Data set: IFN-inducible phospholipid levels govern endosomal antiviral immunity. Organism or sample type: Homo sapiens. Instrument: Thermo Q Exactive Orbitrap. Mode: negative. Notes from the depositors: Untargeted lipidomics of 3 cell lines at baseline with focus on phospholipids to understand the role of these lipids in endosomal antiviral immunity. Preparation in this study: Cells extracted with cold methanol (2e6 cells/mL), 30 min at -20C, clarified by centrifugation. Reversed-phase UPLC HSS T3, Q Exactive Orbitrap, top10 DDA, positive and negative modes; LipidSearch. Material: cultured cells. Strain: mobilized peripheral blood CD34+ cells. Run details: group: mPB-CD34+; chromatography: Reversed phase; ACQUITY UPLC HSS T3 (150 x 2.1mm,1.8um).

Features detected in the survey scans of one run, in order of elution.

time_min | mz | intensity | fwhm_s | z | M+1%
6.15 | 192.8564 | 5.4e3 | 13 | - | -
6.15 | 495.1413 | 5.4e3 | 16 | - | -
6.15 | 551.1631 | 5.3e3 | 8 | - | -
6.15 | 195.1140 | 5.2e3 | 30 | - | -
6.15 | 295.2654 | 5.0e3 | 97 | - | -
6.15 | 203.0938 | 4.6e3 | 8 | - | -
6.15 | 165.8369 | 4.0e3 | 7 | - | -
6.15 | 459.3292 | 4.0e3 | 11 | - | -
6.15 | 153.0553 | 3.9e3 | 28 | - | -
6.16 | 475.1766 | 1.3e4 | 14 | - | -
6.16 | 223.1344 | 6.0e3 | 81 | - | -
6.16 | 437.1091 | 5.9e3 | 14 | - | -
6.16 | 176.9301 | 5.3e3 | 115 | - | -
6.16 | 201.8592 | 4.6e3 | 18 | - | -
6.16 | 373.0121 | 4.6e3 | 29 | - | -
6.16 | 311.1364 | 4.3e3 | 19 | - | -
6.16 | 513.1539 | 4.1e3 | 12 | - | -
6.17 | 325.3126 | 4.8e3 | 110 | - | -
6.17 | 238.9488 | 4.2e3 | 8 | - | -
6.17 | 163.0397 | 3.9e3 | 18 | - | -
6.18 | 621.3073 | 6.5e3 | 4 | - | -
6.18 | 295.1385 | 4.0e3 | 15 | - | -
6.19 | 307.1963 | 8.4e3 | 7 | - | -
6.19 | 335.1912 | 5.6e3 | 7 | - | -
6.19 | 232.0621 | 4.3e3 | 20 | - | -
6.19 | 331.0015 | 4.0e3 | 20 | - | -
6.19 | 239.8720 | 3.8e3 | 39 | - | -
6.22 | 367.2175 | 2.4e4 | 5 | 1 | 25
6.23 | 255.1612 | 5.3e3 | 94 | - | -
6.23 | 234.9824 | 3.9e3 | 5 | - | -
6.23 | 282.9588 | 4.5e3 | 19 | - | -
6.23 | 188.0829 | 4.5e3 | 19 | - | -
6.23 | 202.0987 | 4.2e3 | 9 | - | -
6.23 | 225.1249 | 4.1e3 | 8 | - | -
6.24 | 272.8621 | 4.0e3 | 22 | - | -
6.24 | 220.9140 | 3.8e3 | 9 | - | -
6.24 | 236.8710 | 3.8e3 | 15 | - | -
6.25 | 512.3016 | 6.4e3 | 3 | - | -
6.25 | 232.9662 | 5.6e3 | 107 | - | -
6.25 | 526.3172 | 5.5e3 | 3 | - | -
6.26 | 150.0667 | 1.9e4 | 9 | - | -
6.26 | 222.1253 | 5.7e3 | 25 | - | -
6.26 | 192.1144 | 4.4e3 | 20 | - | -
6.26 | 166.0983 | 4.3e3 | 40 | - | -
6.26 | 297.1363 | 4.3e3 | 11 | - | -
6.27 | 349.2067 | 5.6e3 | 5 | - | -
6.27 | 220.9964 | 5.0e3 | 14 | - | -
6.27 | 421.9330 | 4.4e3 | 4 | - | -
6.28 | 498.2653 | 7.0e3 | 2 | - | -
6.28 | 217.0763 | 5.5e3 | 13 | - | -
6.28 | 283.2490 | 4.4e3 | 9 | - | -
6.28 | 315.1827 | 3.9e3 | 4 | - | -
6.28 | 171.0272 | 3.9e3 | 12 | - | -
6.30 | 236.1413 | 4.7e3 | 45 | - | -
6.31 | 311.1882 | 4.0e3 | 13 | - | -
6.32 | 285.2446 | 4.3e3 | 12 | - | -
6.32 | 251.1151 | 3.9e3 | 9 | - | -
6.33 | 557.3356 | 1.2e4 | 7 | 1 | 45
6.33 | 557.2906 | 9.0e3 | 3 | - | -
6.33 | 229.1097 | 3.9e3 | 25 | - | -
6.33 | 404.1997 | 5.3e3 | 18 | - | -
6.33 | 314.9700 | 4.4e3 | 17 | - | -
6.35 | 608.3600 | 7.7e3 | 8 | - | -
6.35 | 165.1030 | 3.9e3 | 27 | - | -
6.36 | 411.2438 | 1.7e4 | 4 | - | -
6.36 | 597.3072 | 7.3e3 | 5 | - | -
6.36 | 325.1660 | 5.4e3 | 5 | - | -
6.36 | 249.1503 | 4.3e3 | 7 | - | -
6.36 | 150.8891 | 4.1e3 | 33 | - | -
6.37 | 1165.9890 | 4.4e3 | 8 | - | -
6.39 | 403.1967 | 1.8e4 | 19 | - | -
6.39 | 656.1587 | 6.6e3 | 5 | 1 | 48
6.39 | 485.2844 | 6.4e3 | 7 | - | -
6.39 | 522.2858 | 5.7e3 | 7 | - | -
6.39 | 209.0046 | 5.0e3 | 44 | - | -
6.40 | 593.1634 | 3.6e4 | 5 | 1 | 45
6.40 | 296.2608 | 5.3e3 | 26 | - | -
6.40 | 448.1393 | 4.4e3 | 25 | - | -
6.40 | 295.1387 | 4.0e3 | 20 | - | -
6.40 | 310.2403 | 4.0e3 | 15 | - | -
6.41 | 384.9679 | 4.3e3 | 18 | - | -
6.41 | 200.1375 | 3.8e3 | 24 | - | -
6.42 | 250.1458 | 3.6e4 | 5 | 1 | 15
6.42 | 311.1514 | 5.8e3 | 22 | - | -
6.43 | 455.2704 | 8.9e3 | 4 | - | -
6.43 | 303.9625 | 5.1e3 | 27 | - | -
6.43 | 183.0774 | 5.1e3 | 14 | - | -
6.43 | 553.1794 | 4.0e3 | 25 | - | -
6.43 | 153.0917 | 4.0e3 | 36 | - | -
6.44 | 195.1027 | 4.5e3 | 48 | - | -
6.44 | 371.9501 | 3.9e3 | 5 | - | -
6.45 | 180.9234 | 4.4e3 | 20 | - | -
6.45 | 312.2558 | 3.8e3 | 9 | - | -
6.46 | 403.1294 | 5.1e3 | 18 | - | -
6.46 | 332.2722 | 4.3e3 | 23 | - | -
6.47 | 264.1980 | 6.3e3 | 39 | - | -
6.47 | 499.2966 | 6.0e3 | 3 | - | -
6.47 | 255.2476 | 5.4e3 | 5 | - | -
6.48 | 621.3072 | 4.9e3 | 4 | - | -
6.48 | 301.2395 | 4.4e3 | 20 | - | -
6.48 | 162.9395 | 4.2e3 | 22 | - | -
6.49 | 557.2908 | 1.4e4 | 3 | - | -
6.52 | 289.9470 | 6.1e3 | 13 | - | -
6.52 | 209.1186 | 4.8e3 | 75 | - | -
6.52 | 216.1245 | 4.7e3 | 68 | - | -
6.53 | 419.3214 | 3.9e3 | 22 | - | -
6.53 | 241.1201 | 3.8e3 | 5 | - | -
6.54 | 255.2471 | 6.1e3 | 5 | - | -
6.54 | 422.1849 | 5.8e3 | 4 | - | -
6.54 | 416.0237 | 5.1e3 | 60 | - | -
6.54 | 452.9558 | 4.9e3 | 9 | - | -
6.54 | 229.1097 | 4.3e3 | 15 | - | -
6.55 | 471.2689 | 1.3e4 | 4 | 1 | 50
6.55 | 284.9917 | 8.9e3 | 21 | - | -
6.55 | 217.1097 | 5.0e3 | 25 | - | -
6.56 | 150.0668 | 2.1e4 | 14 | - | -
6.56 | 220.9140 | 3.8e3 | 11 | - | -
6.57 | 1380.9943 | 6.1e3 | 19 | - | -
6.57 | 415.2719 | 5.0e3 | 11 | - | -
6.58 | 221.1552 | 1.6e4 | 5 | - | -
6.58 | 313.0799 | 1.2e4 | 3 | - | -
6.58 | 538.3173 | 9.7e3 | 4 | - | -
6.58 | 234.8728 | 6.4e3 | 53 | - | -
6.58 | 311.1886 | 4.5e3 | 16 | - | -
6.59 | 597.3077 | 2.2e4 | 4 | 1 | 24
6.59 | 552.3334 | 9.8e3 | 4 | - | -
6.59 | 402.1334 | 9.5e3 | 63 | - | -
6.59 | 1465.9706 | 6.1e3 | 22 | - | -
6.60 | 311.2606 | 4.2e3 | 3 | - | -
6.60 | 210.9316 | 4.1e3 | 25 | - | -
6.60 | 411.1665 | 4.0e3 | 6 | - | -
6.61 | 150.0667 | 2.1e4 | 3 | - | -
6.61 | 303.2013 | 8.0e3 | 18 | - | -
6.61 | 483.1753 | 6.4e3 | 15 | - | -
6.61 | 205.1097 | 4.7e3 | 46 | - | -
6.61 | 162.0669 | 4.4e3 | 37 | - | -
6.63 | 522.2860 | 1.3e4 | 6 | 1 | 29
6.63 | 238.8707 | 7.4e3 | 66 | - | -
6.63 | 272.8619 | 5.1e3 | 28 | - | -
6.63 | 239.8720 | 4.6e3 | 22 | - | -
6.63 | 519.1527 | 4.3e3 | 10 | - | -
6.63 | 509.2905 | 4.2e3 | 6 | - | -
6.63 | 325.1661 | 3.8e3 | 6 | - | -
6.64 | 211.1707 | 1.2e4 | 495 | - | -
6.64 | 571.3514 | 8.0e3 | 13 | - | -
6.64 | 423.1632 | 7.5e3 | 12 | - | -
6.64 | 788.5477 | 5.9e3 | 13 | - | -
6.64 | 489.2288 | 5.1e3 | 6 | - | -
6.64 | 265.2184 | 4.2e3 | 19 | - | -
6.64 | 299.0072 | 4.2e3 | 11 | - | -
6.65 | 196.9019 | 7.3e3 | 21 | - | -
6.65 | 465.1296 | 6.7e3 | 29 | - | -
6.65 | 503.2446 | 6.0e3 | 11 | - | -
6.65 | 502.1466 | 5.9e3 | 8 | - | -
6.65 | 209.1550 | 5.6e3 | 124 | - | -
6.65 | 163.8400 | 5.5e3 | 5 | - | -
6.65 | 201.8592 | 5.0e3 | 31 | - | -
6.65 | 244.8980 | 5.0e3 | 11 | - | -
6.65 | 192.8564 | 4.8e3 | 18 | - | -
6.65 | 209.1297 | 4.8e3 | 6 | - | -
6.65 | 195.1027 | 4.1e3 | 14 | - | -
6.65 | 379.2809 | 4.0e3 | 5 | - | -
6.65 | 501.1487 | 4.0e3 | 12 | - | -
6.65 | 234.9823 | 4.0e3 | 65 | - | -
6.65 | 221.0825 | 3.8e3 | 13 | - | -
6.66 | 200.8590 | 1.9e4 | 39 | - | -
6.66 | 439.1270 | 1.9e4 | 9 | 1 | 36
6.66 | 164.0826 | 1.8e4 | 49 | - | -
6.66 | 489.1928 | 1.5e4 | 14 | - | -
6.66 | 701.3923 | 1.4e4 | 6 | 1 | 47
6.66 | 421.2410 | 1.3e4 | 10 | - | -
6.66 | 503.2085 | 1.3e4 | 12 | 1 | 31
6.66 | 423.1844 | 9.9e3 | 10 | - | -
6.66 | 399.1568 | 9.1e3 | 10 | - | -
6.66 | 190.8593 | 9.0e3 | 13 | - | -
6.66 | 339.8510 | 8.4e3 | 4 | 3 | 66
6.66 | 516.1621 | 8.0e3 | 8 | - | -
6.66 | 479.1633 | 8.0e3 | 6 | - | -
6.66 | 445.2158 | 5.8e3 | 6 | - | -
6.66 | 391.0226 | 5.6e3 | 78 | - | -
6.66 | 180.9234 | 5.2e3 | 11 | - | -
6.66 | 214.1533 | 5.1e3 | 69 | - | -
6.66 | 687.3762 | 4.9e3 | 9 | - | -
6.66 | 181.0869 | 4.7e3 | 47 | - | -
6.66 | 172.0977 | 4.6e3 | 42 | - | -
6.66 | 482.1384 | 4.6e3 | 8 | - | -
6.66 | 279.1648 | 4.5e3 | 6 | - | -
6.66 | 188.0830 | 4.4e3 | 15 | - | -
6.66 | 182.8615 | 4.4e3 | 20 | - | -
6.66 | 241.1201 | 4.4e3 | 21 | - | -
6.66 | 184.0979 | 4.3e3 | 12 | - | -
6.66 | 270.8611 | 4.2e3 | 10 | - | -
6.66 | 179.8601 | 3.9e3 | 13 | - | -
6.66 | 236.1048 | 3.9e3 | 17 | - | -
6.66 | 325.1698 | 3.8e3 | 6 | - | -
6.67 | 195.9059 | 1.5e4 | 141 | - | -
6.67 | 479.1200 | 1.2e4 | 9 | - | -
6.67 | 240.8715 | 9.5e3 | 61 | - | -
6.67 | 437.1791 | 9.2e3 | 11 | - | -
6.67 | 679.4102 | 7.6e3 | 7 | - | -
